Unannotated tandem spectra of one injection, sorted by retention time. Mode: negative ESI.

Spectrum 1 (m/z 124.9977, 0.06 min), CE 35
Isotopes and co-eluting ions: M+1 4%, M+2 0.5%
strong (>30%): 124.998
weak (<5%): 50.937 81.008

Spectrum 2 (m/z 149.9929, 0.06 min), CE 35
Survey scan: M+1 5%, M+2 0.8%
strong (>30%): 106.003 149.993
medium (5-30%): 121.998

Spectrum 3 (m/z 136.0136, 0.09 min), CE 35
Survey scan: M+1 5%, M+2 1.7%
strong (>30%): 65.013 65.997 136.014
medium (5-30%): 93.008 109.003 109.940

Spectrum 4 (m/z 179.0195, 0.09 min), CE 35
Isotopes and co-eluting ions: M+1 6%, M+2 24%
strong (>30%): 65.013 65.997 109.003 136.014
medium (5-30%): 108.019 179.022
weak (<5%): 93.008

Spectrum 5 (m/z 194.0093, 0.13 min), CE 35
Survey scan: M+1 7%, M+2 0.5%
strong (>30%): 65.997 102.008 194.009

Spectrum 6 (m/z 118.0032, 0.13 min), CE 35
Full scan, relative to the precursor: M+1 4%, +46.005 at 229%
strong (>30%): 118.003
medium (5-30%): 65.997
weak (<5%): 54.030 79.045

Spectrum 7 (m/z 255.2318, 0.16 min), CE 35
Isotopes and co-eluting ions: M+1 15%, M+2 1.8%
strong (>30%): 255.232
weak (<5%): 255.287

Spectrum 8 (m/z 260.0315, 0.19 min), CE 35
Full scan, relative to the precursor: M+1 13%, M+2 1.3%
strong (>30%): 190.014 217.026
weak (<5%): 206.009

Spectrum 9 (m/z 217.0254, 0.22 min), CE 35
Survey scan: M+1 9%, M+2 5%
strong (>30%): 190.014
medium (5-30%): 217.026

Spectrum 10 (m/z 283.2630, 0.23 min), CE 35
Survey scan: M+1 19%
strong (>30%): 283.263
weak (<5%): 190.014 256.036

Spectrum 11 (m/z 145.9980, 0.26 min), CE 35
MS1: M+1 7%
strong (>30%): 65.997 145.998
medium (5-30%): 102.008

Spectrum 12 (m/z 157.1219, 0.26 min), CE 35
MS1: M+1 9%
strong (>30%): 102.008 157.122
medium (5-30%): 113.059 130.003
weak (<5%): 113.096

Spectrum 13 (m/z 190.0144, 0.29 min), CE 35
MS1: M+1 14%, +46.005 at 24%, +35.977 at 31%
strong (>30%): 190.014
weak (<5%): 65.997 114.008 121.002 136.998 164.010

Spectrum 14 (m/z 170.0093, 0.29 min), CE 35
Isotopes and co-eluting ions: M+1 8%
strong (>30%): 65.997 118.003 142.964 144.019 170.010
medium (5-30%): 67.000 89.013 90.008 100.986 102.008 127.075 142.122 143.006 153.091

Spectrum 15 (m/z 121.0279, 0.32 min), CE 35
strong (>30%): 65.997 121.028
medium (5-30%): 93.033 94.028

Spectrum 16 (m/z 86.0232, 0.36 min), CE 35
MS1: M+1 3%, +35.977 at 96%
strong (>30%): 86.023
weak (<5%): 59.012 68.667

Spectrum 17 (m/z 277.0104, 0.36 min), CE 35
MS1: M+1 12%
strong (>30%): 206.010
medium (5-30%): 207.013 277.010
weak (<5%): 190.014

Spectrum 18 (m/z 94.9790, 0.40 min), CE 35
strong (>30%): 76.969 94.979

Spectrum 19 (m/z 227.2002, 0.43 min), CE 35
strong (>30%): 227.201
medium (5-30%): 102.008 118.003 128.024 155.007 156.030 157.998 183.030 184.026 200.007 201.004
weak (<5%): 156.019 172.998 181.998

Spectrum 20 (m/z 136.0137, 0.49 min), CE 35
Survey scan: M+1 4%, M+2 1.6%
strong (>30%): 65.013 65.997 136.014
medium (5-30%): 93.008 109.003 109.940

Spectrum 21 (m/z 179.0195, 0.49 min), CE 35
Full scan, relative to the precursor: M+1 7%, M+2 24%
strong (>30%): 65.013 65.997 109.003 136.014
medium (5-30%): 93.008 108.019 179.022
weak (<5%): 152.009

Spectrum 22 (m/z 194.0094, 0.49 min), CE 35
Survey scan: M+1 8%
strong (>30%): 65.997 102.008 194.009

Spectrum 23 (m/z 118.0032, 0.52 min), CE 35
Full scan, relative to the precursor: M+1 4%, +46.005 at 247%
strong (>30%): 118.003
medium (5-30%): 65.997
weak (<5%): 53.012 54.006 74.023

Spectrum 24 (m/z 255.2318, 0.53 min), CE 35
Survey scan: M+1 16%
strong (>30%): 255.232
weak (<5%): 255.287

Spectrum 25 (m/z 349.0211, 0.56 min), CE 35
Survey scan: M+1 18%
strong (>30%): 165.019
medium (5-30%): 157.014 190.014 206.010 266.021 293.032 294.015 321.026 349.020

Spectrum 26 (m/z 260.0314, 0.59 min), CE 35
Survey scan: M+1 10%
strong (>30%): 190.014 217.025
weak (<5%): 206.010

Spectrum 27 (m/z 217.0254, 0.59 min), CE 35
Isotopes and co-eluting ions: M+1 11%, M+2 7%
strong (>30%): 190.014
medium (5-30%): 217.026

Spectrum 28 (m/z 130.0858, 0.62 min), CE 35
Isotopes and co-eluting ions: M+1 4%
strong (>30%): 130.086
weak (<5%): 59.012 65.997 73.028 85.064 87.044 88.039 112.039

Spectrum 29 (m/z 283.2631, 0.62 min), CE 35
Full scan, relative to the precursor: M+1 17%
strong (>30%): 283.263
weak (<5%): 190.014 217.025 229.026 256.037

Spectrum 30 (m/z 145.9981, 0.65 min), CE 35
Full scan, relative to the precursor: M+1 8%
strong (>30%): 65.997 145.998
medium (5-30%): 102.008

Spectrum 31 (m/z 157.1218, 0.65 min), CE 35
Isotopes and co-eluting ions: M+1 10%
strong (>30%): 102.008 157.122
medium (5-30%): 113.059 130.003

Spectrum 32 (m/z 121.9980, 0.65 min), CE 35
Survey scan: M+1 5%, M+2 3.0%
strong (>30%): 94.028 121.998
medium (5-30%): 60.992 65.013 65.997 66.034 67.000 81.044 95.012
weak (<5%): 51.025 82.058

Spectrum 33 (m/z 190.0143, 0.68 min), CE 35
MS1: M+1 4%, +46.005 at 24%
strong (>30%): 190.014
weak (<5%): 65.997 114.008 136.998 164.009

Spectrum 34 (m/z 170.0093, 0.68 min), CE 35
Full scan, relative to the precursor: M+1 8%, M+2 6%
strong (>30%): 65.997 118.003 142.964 144.019 170.010
medium (5-30%): 89.013 96.959 100.987 102.008 116.024 127.075 131.011 143.007 153.091

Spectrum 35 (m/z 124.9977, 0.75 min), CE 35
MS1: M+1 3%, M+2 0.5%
strong (>30%): 124.998
weak (<5%): 52.036 81.008

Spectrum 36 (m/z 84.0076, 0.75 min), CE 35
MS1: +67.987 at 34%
strong (>30%): 84.007
medium (5-30%): 53.239 56.524 63.356 63.703

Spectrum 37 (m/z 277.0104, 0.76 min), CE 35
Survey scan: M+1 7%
strong (>30%): 206.009
medium (5-30%): 207.013 277.010
weak (<5%): 190.014

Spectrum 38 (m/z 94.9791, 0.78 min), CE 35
strong (>30%): 76.969 94.979

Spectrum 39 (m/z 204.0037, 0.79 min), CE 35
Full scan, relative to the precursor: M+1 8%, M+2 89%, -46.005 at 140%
strong (>30%): 89.013 160.014
medium (5-30%): 65.997 84.008 90.008 102.008 116.024 117.008 133.003 133.998 148.998 176.009 178.015 204.003

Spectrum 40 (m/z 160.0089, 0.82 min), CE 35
strong (>30%): 65.013 65.997 90.008 105.008 117.019 133.003
medium (5-30%): 71.012 77.013 89.013 102.008 116.049 118.003 128.012 130.049

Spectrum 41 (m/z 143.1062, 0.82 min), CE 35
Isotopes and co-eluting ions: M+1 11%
strong (>30%): 143.106
medium (5-30%): 73.028 89.013 99.044 99.080 100.003 125.059
weak (<5%): 57.033 59.012 83.049 87.007 97.064 113.023 115.039

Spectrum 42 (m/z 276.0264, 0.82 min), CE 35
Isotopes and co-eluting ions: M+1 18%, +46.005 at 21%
strong (>30%): 206.009
medium (5-30%): 180.030 190.014 205.025 276.027
weak (<5%): 178.014 249.016

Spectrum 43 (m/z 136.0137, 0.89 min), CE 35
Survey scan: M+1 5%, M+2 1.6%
strong (>30%): 65.013 65.997 136.014
medium (5-30%): 93.008 109.003 109.940

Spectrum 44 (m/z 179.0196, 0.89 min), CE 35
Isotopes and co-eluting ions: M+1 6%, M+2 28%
strong (>30%): 65.013 65.997 109.003 136.014
medium (5-30%): 108.019 179.022
weak (<5%): 93.008

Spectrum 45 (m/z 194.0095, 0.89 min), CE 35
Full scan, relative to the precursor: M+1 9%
strong (>30%): 65.997 102.008 194.009

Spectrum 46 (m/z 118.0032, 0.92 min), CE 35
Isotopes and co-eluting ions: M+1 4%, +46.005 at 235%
strong (>30%): 118.003
medium (5-30%): 65.997
weak (<5%): 74.031 93.001

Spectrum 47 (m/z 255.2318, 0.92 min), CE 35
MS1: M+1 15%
strong (>30%): 255.232
weak (<5%): 255.287

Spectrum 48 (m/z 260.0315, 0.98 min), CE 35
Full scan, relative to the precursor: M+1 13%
strong (>30%): 190.014 217.026
weak (<5%): 206.009

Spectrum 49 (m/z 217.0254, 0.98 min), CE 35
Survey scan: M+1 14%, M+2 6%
strong (>30%): 190.014
medium (5-30%): 217.026

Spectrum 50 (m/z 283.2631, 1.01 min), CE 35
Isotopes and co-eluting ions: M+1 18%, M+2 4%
strong (>30%): 283.263
weak (<5%): 190.014 256.036

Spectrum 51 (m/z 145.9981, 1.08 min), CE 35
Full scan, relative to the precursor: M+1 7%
strong (>30%): 65.997 145.998
medium (5-30%): 102.008

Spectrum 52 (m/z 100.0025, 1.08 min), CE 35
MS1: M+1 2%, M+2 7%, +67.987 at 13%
strong (>30%): 72.992 100.003
weak (<5%): 82.028

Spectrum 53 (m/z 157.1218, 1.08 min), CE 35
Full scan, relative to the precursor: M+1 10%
strong (>30%): 102.008 157.122
medium (5-30%): 113.059 130.003

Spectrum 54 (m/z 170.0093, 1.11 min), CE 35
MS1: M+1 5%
strong (>30%): 65.997 118.003 127.075 142.964 144.019 170.010
medium (5-30%): 89.013 90.008 96.959 100.987 102.008 116.024 127.997 142.122

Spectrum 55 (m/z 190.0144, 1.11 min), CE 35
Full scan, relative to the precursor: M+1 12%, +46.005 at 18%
strong (>30%): 190.014
weak (<5%): 65.997 114.008 136.998 164.009

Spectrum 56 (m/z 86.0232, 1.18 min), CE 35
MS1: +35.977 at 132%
strong (>30%): 86.023
weak (<5%): 50.928 59.012 70.037

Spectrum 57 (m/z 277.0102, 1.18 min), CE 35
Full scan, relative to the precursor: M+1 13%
strong (>30%): 206.009
medium (5-30%): 207.013 277.010
weak (<5%): 190.014

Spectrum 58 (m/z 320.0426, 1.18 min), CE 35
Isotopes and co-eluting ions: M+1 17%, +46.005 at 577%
strong (>30%): 320.043
medium (5-30%): 165.019 190.014 293.032 304.024
weak (<5%): 112.998 141.019 180.017 222.005 255.030 266.020 279.029 293.006

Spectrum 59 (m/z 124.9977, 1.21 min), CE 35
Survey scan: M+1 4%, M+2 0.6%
strong (>30%): 124.998
weak (<5%): 81.008 109.149

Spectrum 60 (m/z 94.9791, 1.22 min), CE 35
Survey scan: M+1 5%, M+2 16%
strong (>30%): 76.969 94.979

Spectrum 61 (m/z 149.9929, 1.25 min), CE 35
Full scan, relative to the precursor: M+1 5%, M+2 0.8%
strong (>30%): 106.003 149.993
medium (5-30%): 121.998
weak (<5%): 97.987

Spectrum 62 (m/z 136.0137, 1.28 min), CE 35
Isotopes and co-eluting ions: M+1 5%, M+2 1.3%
strong (>30%): 65.013 65.997 136.014
medium (5-30%): 109.003 109.940
weak (<5%): 93.008

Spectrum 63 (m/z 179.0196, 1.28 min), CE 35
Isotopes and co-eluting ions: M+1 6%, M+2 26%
strong (>30%): 65.013 65.997 109.003 136.014
medium (5-30%): 93.008 108.019 161.993 179.022

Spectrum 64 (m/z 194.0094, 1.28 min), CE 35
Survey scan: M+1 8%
strong (>30%): 65.997 102.008 194.009

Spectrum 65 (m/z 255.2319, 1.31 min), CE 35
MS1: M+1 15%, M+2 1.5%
strong (>30%): 255.232
weak (<5%): 255.287

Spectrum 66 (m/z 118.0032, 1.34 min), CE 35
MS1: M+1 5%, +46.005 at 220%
strong (>30%): 118.003
medium (5-30%): 65.997
weak (<5%): 112.049

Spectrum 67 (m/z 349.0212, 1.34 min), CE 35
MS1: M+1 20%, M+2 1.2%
strong (>30%): 165.019
medium (5-30%): 157.014 190.014 266.021 293.032 294.016 321.026 349.020
weak (<5%): 206.010

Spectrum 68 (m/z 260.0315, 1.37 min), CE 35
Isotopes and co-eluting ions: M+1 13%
strong (>30%): 190.014 217.026
weak (<5%): 206.009

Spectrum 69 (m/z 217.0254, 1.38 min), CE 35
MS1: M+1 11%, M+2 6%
strong (>30%): 190.014
medium (5-30%): 217.026

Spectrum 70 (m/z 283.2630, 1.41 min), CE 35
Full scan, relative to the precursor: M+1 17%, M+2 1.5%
strong (>30%): 283.263
weak (<5%): 190.015 229.026 256.037

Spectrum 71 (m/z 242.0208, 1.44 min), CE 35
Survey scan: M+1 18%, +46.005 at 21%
strong (>30%): 242.021
medium (5-30%): 190.014
weak (<5%): 65.997 87.007 102.008 114.008 154.003 171.030 172.014 181.158 202.015 225.004 225.148 229.025

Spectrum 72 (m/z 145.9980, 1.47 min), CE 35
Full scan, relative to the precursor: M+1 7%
strong (>30%): 65.997 145.998
medium (5-30%): 102.008

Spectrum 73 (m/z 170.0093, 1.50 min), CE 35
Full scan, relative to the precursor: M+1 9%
strong (>30%): 65.997 118.003 142.964 144.019 170.010
medium (5-30%): 67.000 89.013 96.958 100.986 102.008 116.024 127.075 131.011 142.122

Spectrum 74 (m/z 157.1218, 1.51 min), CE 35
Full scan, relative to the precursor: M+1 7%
strong (>30%): 102.008 157.122
medium (5-30%): 113.059 130.003

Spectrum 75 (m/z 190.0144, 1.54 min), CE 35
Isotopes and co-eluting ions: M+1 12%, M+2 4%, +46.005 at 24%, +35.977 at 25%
strong (>30%): 190.014
weak (<5%): 65.997 114.008 136.997

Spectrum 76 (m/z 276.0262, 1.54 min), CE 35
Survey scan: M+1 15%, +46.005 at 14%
strong (>30%): 206.009
medium (5-30%): 180.030 190.014 205.026 276.027
weak (<5%): 178.014 249.016

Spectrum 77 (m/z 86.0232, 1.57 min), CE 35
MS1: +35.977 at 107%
strong (>30%): 86.023
weak (<5%): 59.012

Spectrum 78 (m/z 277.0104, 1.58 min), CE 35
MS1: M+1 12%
strong (>30%): 206.009
medium (5-30%): 207.013 277.010
weak (<5%): 190.014

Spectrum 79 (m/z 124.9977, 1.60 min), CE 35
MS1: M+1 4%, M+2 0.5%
strong (>30%): 124.998
weak (<5%): 81.008 93.037

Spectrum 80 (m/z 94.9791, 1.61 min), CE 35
strong (>30%): 76.969 94.979

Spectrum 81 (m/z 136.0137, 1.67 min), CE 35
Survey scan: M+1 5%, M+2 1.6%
strong (>30%): 65.013 65.997 136.014
medium (5-30%): 93.008 109.003 109.940

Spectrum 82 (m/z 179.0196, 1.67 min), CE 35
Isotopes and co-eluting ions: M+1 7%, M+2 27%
strong (>30%): 65.013 65.997 109.003 136.014
medium (5-30%): 108.019 179.022
weak (<5%): 93.008 126.008 152.008 161.993

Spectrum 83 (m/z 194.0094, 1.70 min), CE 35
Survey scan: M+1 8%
strong (>30%): 65.997 102.008 194.009

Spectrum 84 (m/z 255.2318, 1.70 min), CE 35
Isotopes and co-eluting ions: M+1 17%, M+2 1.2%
strong (>30%): 255.232
weak (<5%): 255.287

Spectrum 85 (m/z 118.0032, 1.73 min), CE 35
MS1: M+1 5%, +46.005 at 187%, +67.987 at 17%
strong (>30%): 118.003
medium (5-30%): 65.997
weak (<5%): 73.905 91.950

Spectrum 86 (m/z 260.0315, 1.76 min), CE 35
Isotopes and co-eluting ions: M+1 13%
strong (>30%): 190.014 217.026

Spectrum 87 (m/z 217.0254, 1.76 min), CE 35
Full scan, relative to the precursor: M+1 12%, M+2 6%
strong (>30%): 190.014
medium (5-30%): 217.026

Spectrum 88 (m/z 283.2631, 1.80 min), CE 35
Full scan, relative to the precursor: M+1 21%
strong (>30%): 283.263
weak (<5%): 190.014 229.025 256.037

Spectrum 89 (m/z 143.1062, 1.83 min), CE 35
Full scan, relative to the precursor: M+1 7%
strong (>30%): 143.106
weak (<5%): 73.028 89.013 99.044 99.080 100.002 125.059

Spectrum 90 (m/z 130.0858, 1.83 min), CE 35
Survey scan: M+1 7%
strong (>30%): 130.086
weak (<5%): 59.012 65.997 73.028 84.081 85.064 86.059 87.044 88.039 112.039

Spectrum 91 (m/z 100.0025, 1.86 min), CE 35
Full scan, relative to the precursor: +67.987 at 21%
strong (>30%): 72.992 100.003

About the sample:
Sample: a blank or control run
